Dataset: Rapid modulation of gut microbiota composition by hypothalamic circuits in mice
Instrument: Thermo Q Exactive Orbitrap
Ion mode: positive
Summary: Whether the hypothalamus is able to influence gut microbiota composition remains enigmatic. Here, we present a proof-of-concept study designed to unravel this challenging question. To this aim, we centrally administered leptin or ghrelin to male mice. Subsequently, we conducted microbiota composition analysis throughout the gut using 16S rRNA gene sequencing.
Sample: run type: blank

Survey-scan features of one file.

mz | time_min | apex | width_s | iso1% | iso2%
83.0803 | 0.86 | 2.0e5 | 23 | - | -
420.3315 | 0.86 | 8.8e4 | 20 | - | -
131.0850 | 0.92 | 2.7e5 | 30 | - | -
171.1379 | 0.92 | 1.6e5 | 20 | - | -
267.1715 | 0.92 | 1.5e5 | 33 | - | -
97.0645 | 0.92 | 1.2e5 | 17 | - | -
152.0707 | 0.92 | 9.2e4 | 33 | - | -
83.0491 | 0.92 | 7.0e4 | 20 | - | -
135.0797 | 0.92 | 5.5e4 | 20 | - | -
242.1748 | 0.98 | 3.4e5 | 10 | - | -
200.1645 | 0.98 | 2.7e5 | 17 | - | -
280.1539 | 0.98 | 2.6e5 | 10 | - | -
214.1800 | 0.98 | 2.0e5 | 10 | - | -
262.1434 | 0.98 | 1.8e5 | 17 | - | -
240.1439 | 0.98 | 1.5e5 | 17 | - | -
252.1592 | 0.98 | 1.5e5 | 10 | - | -
274.1644 | 0.98 | 1.3e5 | 20 | - | -
139.0753 | 0.98 | 1.3e5 | 10 | - | -
296.1486 | 0.98 | 9.2e4 | 10 | - | -
172.1330 | 0.98 | 8.4e4 | 23 | - | -
246.1697 | 0.98 | 7.6e4 | 13 | - | -
286.1646 | 0.98 | 7.0e4 | 10 | - | -
254.1594 | 0.98 | 6.7e4 | 17 | - | -
230.1385 | 0.98 | 6.5e4 | 10 | - | -
158.1175 | 0.98 | 6.5e4 | 17 | - | -
304.1749 | 0.98 | 5.4e4 | 23 | - | -
308.1851 | 0.98 | 3.7e4 | 13 | - | -
202.1076 | 0.98 | 3.3e4 | 33 | - | -
194.1175 | 1.03 | 4.2e5 | 13 | - | -
520.3324 | 1.03 | 3.7e5 | 13 | 23 | -
154.0861 | 1.03 | 3.3e5 | 10 | - | -
186.1123 | 1.03 | 3.2e5 | 20 | - | -
67.0418 | 1.03 | 3.0e5 | 39 | - | -
110.0200 | 1.03 | 2.7e5 | 13 | - | -
223.9881 | 1.03 | 2.6e5 | 17 | - | -
126.0913 | 1.03 | 2.5e5 | 17 | - | -
124.0757 | 1.03 | 2.2e5 | 26 | - | -
209.1379 | 1.03 | 2.1e5 | 13 | - | -
564.3587 | 1.03 | 2.1e5 | 13 | 31 | -
236.1642 | 1.03 | 2.0e5 | 17 | - | -
298.1645 | 1.03 | 1.8e5 | 10 | - | -
264.1591 | 1.03 | 1.7e5 | 17 | - | -
165.1120 | 1.03 | 1.6e5 | 17 | - | -
270.1907 | 1.03 | 1.5e5 | 10 | - | -
283.1745 | 1.03 | 1.5e5 | 23 | - | -
182.1386 | 1.03 | 1.2e5 | 17 | - | -
608.3846 | 1.03 | 1.2e5 | 20 | - | -
282.1696 | 1.03 | 1.1e5 | 20 | - | -
188.1280 | 1.03 | 1.1e5 | 10 | - | -
240.1590 | 1.03 | 1.1e5 | 10 | - | -
192.1018 | 1.03 | 1.0e5 | 17 | - | -
222.1123 | 1.03 | 9.9e4 | 20 | - | -
218.1173 | 1.03 | 9.8e4 | 17 | - | -
234.1486 | 1.03 | 9.8e4 | 20 | - | -
110.0600 | 1.03 | 9.1e4 | 27 | - | -
181.9880 | 1.03 | 8.4e4 | 17 | - | -
133.0859 | 1.03 | 8.3e4 | 16 | - | -
186.9809 | 1.03 | 8.3e4 | 10 | - | -
115.0865 | 1.03 | 7.5e4 | 30 | - | -
180.9898 | 1.03 | 7.1e4 | 17 | - | -
189.0804 | 1.03 | 6.7e4 | 17 | - | -
236.1278 | 1.03 | 6.4e4 | 17 | - | -
142.0864 | 1.03 | 6.3e4 | 20 | - | -
254.1747 | 1.03 | 6.2e4 | 16 | - | -
111.0202 | 1.03 | 5.3e4 | 13 | - | -
102.0549 | 1.03 | 5.0e4 | 62 | - | -
244.1540 | 1.03 | 4.1e4 | 16 | - | -
250.1794 | 1.09 | 2.2e5 | 26 | - | -
144.0806 | 1.09 | 1.6e5 | 10 | - | -
180.1018 | 1.09 | 1.6e5 | 23 | - | -
200.1280 | 1.09 | 1.2e5 | 16 | - | -
123.0915 | 1.09 | 1.1e5 | 17 | - | -
81.0423 | 1.09 | 1.1e5 | 66 | - | -
189.0522 | 1.09 | 7.9e4 | 13 | - | -
216.1380 | 1.09 | 7.3e4 | 17 | - | -
300.1800 | 1.09 | 5.7e4 | 23 | - | -
138.0913 | 1.14 | 4.1e5 | 23 | - | -
185.1283 | 1.14 | 3.4e5 | 20 | - | -
178.1224 | 1.14 | 3.3e5 | 13 | - | -
137.0833 | 1.14 | 2.9e5 | 13 | - | -
202.1435 | 1.14 | 2.3e5 | 16 | - | -
156.1017 | 1.14 | 2.3e5 | 20 | - | -
111.0552 | 1.14 | 1.3e5 | 23 | - | -
214.1436 | 1.14 | 1.2e5 | 23 | - | -
98.0560 | 1.14 | 1.1e5 | 13 | - | -
222.1487 | 1.14 | 8.7e4 | 27 | - | -
150.1277 | 1.14 | 8.3e4 | 30 | - | -
206.1385 | 1.14 | 7.4e4 | 26 | - | -
227.1751 | 1.14 | 5.0e4 | 20 | - | -
144.1019 | 1.14 | 4.2e4 | 30 | - | -
166.0610 | 1.14 | 4.1e4 | 17 | - | -
230.2112 | 1.14 | 2.7e4 | 33 | - | -
83.0733 | 1.14 | 1.6e4 | 20 | - | -
150.0913 | 1.20 | 3.6e5 | 20 | - | -
206.1174 | 1.20 | 3.5e5 | 20 | - | -
166.1225 | 1.20 | 3.0e5 | 13 | - | -
136.0617 | 1.20 | 2.8e5 | 23 | - | -
268.1902 | 1.20 | 2.3e5 | 17 | 14 | -
139.0501 | 1.20 | 1.7e5 | 23 | - | -
212.0950 | 1.20 | 1.3e5 | 23 | - | -
192.1746 | 1.20 | 9.4e4 | 13 | - | -
134.0964 | 1.20 | 9.3e4 | 17 | - | -
164.1433 | 1.20 | 8.0e4 | 20 | - | -
168.0687 | 1.20 | 7.8e4 | 16 | - | -
206.1902 | 1.20 | 7.2e4 | 16 | - | -
85.0760 | 1.20 | 6.7e4 | 23 | - | -
110.0964 | 1.20 | 6.7e4 | 23 | - | -
220.2057 | 1.20 | 5.8e4 | 13 | - | -
136.0868 | 1.20 | 5.0e4 | 13 | - | -
115.0501 | 1.20 | 4.6e4 | 20 | - | -
175.1309 | 1.20 | 4.4e4 | 13 | - | -
170.0962 | 1.20 | 4.1e4 | 30 | - | -
282.1002 | 1.20 | 4.0e4 | 16 | - | -
127.0613 | 1.20 | 3.9e4 | 16 | - | -
178.0781 | 1.20 | 3.6e4 | 13 | - | -
121.0396 | 1.20 | 2.5e4 | 13 | - | -
185.1033 | 1.20 | 2.4e4 | 123 | - | -
144.0769 | 1.20 | 2.3e4 | 16 | - | -
71.0604 | 1.25 | 3.4e5 | 13 | - | -
123.0854 | 1.25 | 3.0e5 | 20 | - | -
266.1729 | 1.25 | 2.3e5 | 10 | - | -
98.0712 | 1.25 | 1.3e5 | 16 | - | -
85.0396 | 1.25 | 9.8e4 | 20 | - | -
194.1538 | 1.25 | 9.4e4 | 13 | - | -
112.0869 | 1.25 | 9.0e4 | 13 | - | -
112.0757 | 1.25 | 9.0e4 | 30 | - | -
137.1011 | 1.25 | 8.3e4 | 10 | - | -
168.0766 | 1.25 | 7.5e4 | 16 | - | -
178.1588 | 1.25 | 7.1e4 | 20 | - | -
162.0661 | 1.25 | 7.0e4 | 16 | - | -
140.0819 | 1.25 | 5.4e4 | 20 | - | -
191.1540 | 1.25 | 5.3e4 | 13 | - | -
110.0713 | 1.25 | 3.6e4 | 17 | - | -
112.0505 | 1.25 | 3.5e4 | 20 | - | -
214.1073 | 1.25 | 3.4e4 | 20 | - | -
125.0821 | 1.25 | 2.9e4 | 16 | - | -
70.0652 | 1.25 | 2.6e4 | 20 | - | -
533.3249 | 1.25 | 2.3e4 | 23 | - | -
150.1025 | 1.25 | 2.2e4 | 23 | - | -
149.0822 | 1.25 | 2.1e4 | 20 | - | -
148.1120 | 1.31 | 4.0e5 | 13 | - | -
94.0651 | 1.31 | 2.6e5 | 10 | - | -
212.1642 | 1.31 | 1.7e5 | 13 | - | -
216.1593 | 1.31 | 1.3e5 | 16 | - | -
164.1070 | 1.31 | 9.3e4 | 23 | - | -
198.1123 | 1.31 | 8.7e4 | 26 | - | -
126.1026 | 1.31 | 2.0e4 | 36 | - | -
79.9897 | 1.36 | 3.6e5 | 26 | - | -
196.1260 | 1.42 | 2.5e5 | 13 | - | -
103.9551 | 1.42 | 2.4e5 | 92 | - | -
273.1671 | 1.42 | 2.6e4 | 23 | - | -
146.9740 | 1.42 | 1.8e4 | 13 | - | -
91.0416 | 1.42 | 1.6e4 | 29 | - | -
156.1382 | 1.47 | 2.0e5 | 20 | - | -
123.0916 | 1.47 | 1.8e5 | 13 | - | -
261.1305 | 1.47 | 1.5e5 | 13 | - | -
84.0443 | 1.47 | 1.3e5 | 65 | - | -
89.0596 | 1.47 | 8.7e4 | 10 | - | -
230.1143 | 1.47 | 7.5e4 | 10 | - | -
336.3103 | 1.47 | 7.0e4 | 10 | - | -
206.1386 | 1.52 | 3.9e5 | 10 | - | -
89.0709 | 1.52 | 3.8e5 | 13 | - | -
156.1019 | 1.52 | 3.2e5 | 13 | - | -
125.0960 | 1.52 | 2.3e5 | 13 | - | -
283.1747 | 1.52 | 1.5e5 | 13 | - | -
97.0396 | 1.52 | 1.1e5 | 13 | - | -
171.1127 | 1.52 | 9.5e4 | 13 | - | -
120.1018 | 1.52 | 8.8e4 | 13 | - | -
327.2009 | 1.52 | 6.5e4 | 29 | - | -
230.1305 | 1.52 | 5.4e4 | 13 | - | -
159.1128 | 1.52 | 3.2e4 | 19 | - | -
142.0976 | 1.52 | 3.0e4 | 42 | - | -
140.0706 | 1.52 | 2.5e4 | 16 | - | -
282.1332 | 1.58 | 1.4e5 | 16 | - | -
240.1955 | 1.58 | 1.1e5 | 13 | - | -
128.0706 | 1.58 | 6.0e4 | 13 | - | -
81.0249 | 1.58 | 4.4e4 | 59 | - | -
83.0841 | 1.58 | 1.1e4 | 26 | - | -
124.1121 | 1.63 | 3.5e5 | 13 | - | -
79.0213 | 1.63 | 7.8e4 | 13 | - | -
202.1225 | 1.63 | 6.4e4 | 13 | - | -
96.0573 | 1.63 | 5.7e4 | 19 | - | -
371.2272 | 1.63 | 2.9e4 | 29 | - | -
202.1437 | 1.63 | 2.7e4 | 26 | - | -
156.1747 | 1.63 | 1.8e4 | 71 | - | -
214.1071 | 1.63 | 1.2e4 | 23 | - | -
82.0508 | 1.63 | 1.2e4 | 23 | - | -
139.0492 | 1.69 | 2.1e5 | 13 | - | -
270.1695 | 1.69 | 3.5e4 | 16 | - | -
109.5216 | 1.69 | 1.5e4 | 39 | - | -
80.9479 | 1.74 | 1.2e5 | 110 | - | -
108.0807 | 1.74 | 1.0e5 | 29 | - | -
182.0811 | 1.74 | 5.8e4 | 10 | - | -
393.2089 | 1.74 | 3.1e4 | 26 | - | -
151.0866 | 1.74 | 1.7e4 | 36 | - | -
103.0503 | 1.74 | 1.6e4 | 97 | - | -
267.9780 | 1.74 | 1.6e4 | 68 | - | -
527.4027 | 1.80 | 1.0e5 | 13 | - | -
222.1851 | 1.85 | 1.5e5 | 13 | - | -
437.2352 | 1.85 | 2.2e4 | 19 | - | -
